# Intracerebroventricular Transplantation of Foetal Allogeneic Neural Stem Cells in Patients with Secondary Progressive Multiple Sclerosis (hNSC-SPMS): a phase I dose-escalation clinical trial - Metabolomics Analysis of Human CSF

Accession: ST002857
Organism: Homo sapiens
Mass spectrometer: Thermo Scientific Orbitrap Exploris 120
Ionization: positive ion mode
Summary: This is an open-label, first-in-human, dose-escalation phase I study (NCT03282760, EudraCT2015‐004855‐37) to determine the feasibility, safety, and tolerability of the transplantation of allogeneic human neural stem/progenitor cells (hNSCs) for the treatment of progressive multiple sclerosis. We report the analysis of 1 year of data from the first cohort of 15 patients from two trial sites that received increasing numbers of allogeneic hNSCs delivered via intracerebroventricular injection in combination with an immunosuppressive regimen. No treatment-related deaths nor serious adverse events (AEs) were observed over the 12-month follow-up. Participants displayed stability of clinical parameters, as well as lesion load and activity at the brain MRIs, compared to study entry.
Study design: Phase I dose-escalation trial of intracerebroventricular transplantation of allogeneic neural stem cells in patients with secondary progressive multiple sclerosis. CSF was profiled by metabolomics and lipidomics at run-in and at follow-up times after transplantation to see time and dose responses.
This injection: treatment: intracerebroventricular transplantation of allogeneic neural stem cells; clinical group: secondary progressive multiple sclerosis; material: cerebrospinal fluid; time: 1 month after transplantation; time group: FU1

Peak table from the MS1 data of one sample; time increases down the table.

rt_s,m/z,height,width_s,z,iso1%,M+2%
39,338.9651,1.5e5,1,-,-,-
39,575.1058,1.5e5,3,-,-,-
39,610.9154,1.5e5,1,-,-,-
39,636.1486,1.4e5,4,-,-,-
39,180.0630,1.2e5,3,-,-,-
39,174.9380,5.1e5,1,-,-,-
39,321.2400,3.9e5,4,-,-,-
39,411.0938,3.7e5,4,1,23,-
39,291.1930,2.3e5,4,-,-,-
39,200.0407,2.1e5,2,-,-,-
39,122.0578,1.3e5,3,-,-,-
39,305.2451,9.6e4,3,-,-,-
39,501.0870,9.2e4,3,-,-,-
39,262.9156,8.4e5,1,-,-,-
39,178.0587,2.4e5,3,-,-,-
39,355.0578,1.4e5,2,-,-,-
39,307.1880,1.2e5,2,-,-,-
40,234.8938,6.9e5,1,-,-,-
40,714.6722,6.8e5,1,-,-,-
40,656.7131,5.3e5,1,-,-,-
40,441.1885,4.2e5,3,-,-,-
40,260.9489,2.4e5,1,-,-,-
40,512.7072,7.5e5,1,-,-,-
40,350.8110,2.9e5,1,-,-,-
40,649.1247,1.2e5,2,-,-,-
40,398.7408,8.5e5,1,-,-,-
40,676.5542,8.4e5,1,-,-,-
40,564.6746,7.4e5,1,-,-,-
40,98.9190,7.1e5,2,-,-,-
40,554.6457,7.0e5,1,-,-,-
40,456.6995,6.8e5,1,-,-,-
40,628.6245,6.7e5,1,-,-,-
40,224.8648,6.4e5,1,-,-,-
40,742.5449,6.0e5,1,-,-,-
40,458.6966,6.0e5,1,-,-,-
40,400.7379,5.9e5,1,-,-,-
40,340.7821,5.4e5,1,-,-,-
40,328.8023,5.0e5,1,-,-,-
40,802.5003,4.8e5,1,-,-,-
40,744.5419,4.8e5,1,-,-,-
40,396.7437,4.4e5,1,-,-,-
40,514.6582,4.4e5,1,-,-,-
40,282.8235,4.4e5,1,-,-,-
40,280.8264,3.9e5,1,-,-,-
40,338.7850,3.5e5,1,-,-,-
40,635.1473,2.8e5,4,-,-,-
40,582.6457,2.7e5,1,-,-,-
40,448.6678,8.8e5,1,-,-,-
40,270.7976,8.7e5,2,-,-,-
40,446.6706,8.2e5,1,-,-,-
40,664.5286,8.1e5,1,-,-,-
40,436.6878,8.0e5,1,-,-,-
40,494.6465,7.7e5,1,-,-,-
40,330.7533,7.2e5,1,-,-,-
40,552.6054,7.1e5,1,-,-,-
40,666.5255,7.1e5,1,-,-,-
40,610.5638,7.1e5,1,-,-,-
40,544.6170,6.5e5,1,-,-,-
40,274.7918,6.2e5,1,-,-,-
40,504.6294,6.1e5,1,-,-,-
40,506.6263,5.9e5,1,-,-,-
40,422.8748,5.5e5,2,-,-,-
40,564.5852,5.3e5,1,-,-,-
40,386.7149,4.8e5,1,-,-,-
40,450.6648,4.8e5,1,-,-,-
40,212.8390,4.8e5,1,-,-,-
40,724.4841,4.8e5,1,-,-,-
40,332.7504,4.7e5,1,-,-,-
40,328.7562,4.6e5,1,-,-,-
40,722.4874,4.6e5,1,-,-,-
40,378.7290,4.6e5,1,-,-,-
40,662.5314,4.6e5,1,-,-,-
40,668.5230,3.9e5,1,-,-,-
40,444.6736,3.9e5,1,-,-,-
40,624.5411,3.8e5,1,-,-,-
40,622.5438,3.8e5,1,-,-,-
40,142.9005,3.7e5,1,-,-,-
40,316.9863,3.6e5,2,-,-,-
40,214.8360,3.6e5,1,-,-,-
40,612.5610,3.2e5,1,-,-,-
40,600.7453,3.2e5,2,-,-,-
40,170.9698,2.3e5,1,-,-,-
40,554.6023,2.1e5,1,-,-,-
40,620.5467,2.1e5,1,-,-,-
40,320.7706,1.8e5,1,-,-,-
40,259.0276,1.4e5,2,-,-,-
40,374.9450,9.6e4,2,-,-,-
41,306.9576,8.9e5,2,-,-,-
41,366.9131,8.2e5,1,-,-,-
41,151.0478,7.9e5,1,-,-,-
41,90.0550,7.8e5,1,-,-,-
41,152.0318,7.3e5,1,-,-,-
41,424.8719,6.6e5,2,-,-,-
41,786.6331,6.3e5,1,-,-,-
41,778.4486,5.9e5,1,-,-,-
41,308.9547,5.9e5,2,-,-,-
41,786.4370,5.8e5,1,-,-,-
41,504.8717,5.7e5,1,-,-,-
41,844.5910,5.4e5,1,-,-,-
41,482.8304,5.4e5,2,-,-,-
41,502.8746,5.0e5,1,-,-,-
41,798.4167,4.7e5,1,-,-,-
41,540.7891,4.6e5,1,-,-,-
41,328.9986,4.3e5,1,-,-,-
41,480.8335,4.3e5,1,-,-,-
41,848.5856,4.2e5,1,-,-,-
41,842.5944,4.0e5,1,-,-,-
41,250.9959,4.0e5,2,-,-,-
41,508.6234,4.0e5,1,-,-,-
41,562.5880,3.9e5,1,-,-,-
41,796.4200,3.7e5,1,-,-,-
41,542.7861,3.6e5,1,-,-,-
41,484.8276,3.4e5,2,-,-,-
41,598.7480,3.4e5,1,-,-,-
41,904.5469,3.3e5,1,-,-,-
41,426.8687,3.3e5,2,-,-,-
41,788.4334,3.0e5,1,-,-,-
41,800.4137,2.9e5,1,-,-,-
41,658.7060,2.8e5,2,-,-,-
41,512.8138,2.7e5,1,-,-,-
41,368.9102,2.6e5,1,-,-,-
41,602.7421,2.1e5,1,-,-,-
41,538.7920,2.1e5,1,-,-,-
41,718.6594,1.3e5,1,-,-,-
41,221.9878,1.2e5,1,-,-,-
41,554.7983,7.8e5,1,-,-,-
41,672.7133,7.6e5,1,-,-,-
41,120.0656,7.6e5,1,-,-,-
41,498.8368,7.0e5,1,-,-,-
41,846.5882,6.2e5,1,-,-,-
41,614.7542,5.9e5,1,-,-,-
41,164.0293,5.4e5,2,-,-,-
41,550.8046,5.3e5,1,-,-,-
41,728.6745,5.2e5,1,-,-,-
41,608.7632,4.7e5,1,-,-,-
41,788.6301,4.5e5,1,-,-,-
41,556.7955,4.3e5,1,-,-,-
41,730.6718,4.2e5,1,-,-,-
41,436.8840,3.9e5,1,-,-,-
41,726.6773,3.9e5,1,-,-,-
41,510.8168,3.6e5,1,-,-,-
41,784.6357,3.3e5,1,-,-,-
41,666.7217,3.3e5,1,-,-,-
41,790.6275,2.5e5,1,-,-,-
41,792.8214,1.2e5,1,-,-,-
41,159.0764,1.2e5,1,-,-,-
41,261.0111,8.9e5,1,-,-,-
41,231.1451,6.4e5,1,-,-,-
41,499.0333,6.2e5,2,-,-,-
41,115.0634,4.5e5,1,-,-,-
41,127.0391,3.7e5,68,-,-,-
41,228.1225,3.7e5,1,-,-,-
41,616.9477,3.6e5,1,-,-,-
41,263.0083,2.9e5,1,-,-,-
41,614.9506,2.8e5,1,-,-,-
41,117.0547,2.5e5,2,-,-,-
41,145.0475,2.2e5,1,-,-,-
41,103.0392,2.1e5,1,-,-,-
41,429.0621,2.0e5,1,-,-,-
41,276.1189,1.8e5,2,-,-,-
41,412.0358,1.7e5,2,-,-,-
41,99.0443,1.6e5,1,-,-,-
41,163.0601,1.5e5,3,-,-,-
41,115.0383,9.4e4,2,-,-,-
42,129.0659,7.1e5,1,-,-,-
42,332.0952,6.3e5,2,-,-,-
42,238.9669,5.4e5,1,-,-,-
42,249.1556,4.5e5,1,-,-,-
42,354.0771,3.1e5,2,-,-,-
42,310.1132,2.8e5,1,-,-,-
42,133.0738,2.4e5,1,-,-,-
42,162.9977,2.0e5,1,-,-,-
42,335.0948,1.9e5,1,-,-,-
42,146.1175,7.8e5,1,-,-,-
42,131.1180,3.5e5,1,-,-,-
42,245.1357,2.8e5,1,-,-,-
42,170.0326,2.4e5,2,-,-,-
42,83.0216,2.4e5,2,-,-,-
42,235.0788,1.8e5,2,-,-,-
42,246.1085,1.8e5,1,-,-,-
42,138.0550,1.4e5,1,-,-,-
42,579.1717,1.4e5,1,-,-,-
42,186.0760,1.3e5,2,-,-,-
42,244.0791,7.4e5,2,-,-,-
42,212.1029,5.7e5,1,-,-,-
42,242.9847,5.3e5,1,-,-,-
42,187.0577,5.3e5,1,-,-,-
42,256.0927,4.4e5,1,-,-,-
42,257.0744,4.3e5,1,-,-,-
42,417.0616,3.5e5,1,-,-,-
42,176.1281,2.6e5,1,-,-,-
42,129.0544,1.5e5,1,-,-,-
42,143.0815,1.2e5,1,-,-,-
42,190.0710,1.2e5,1,-,-,-
42,292.1026,1.2e5,2,-,-,-
42,111.0554,1.1e5,2,-,-,-
42,159.0635,9.6e4,2,-,-,-
42,144.9822,8.6e5,1,-,-,-
42,171.1127,8.5e5,1,-,-,-
42,72.0807,8.4e5,1,-,-,-
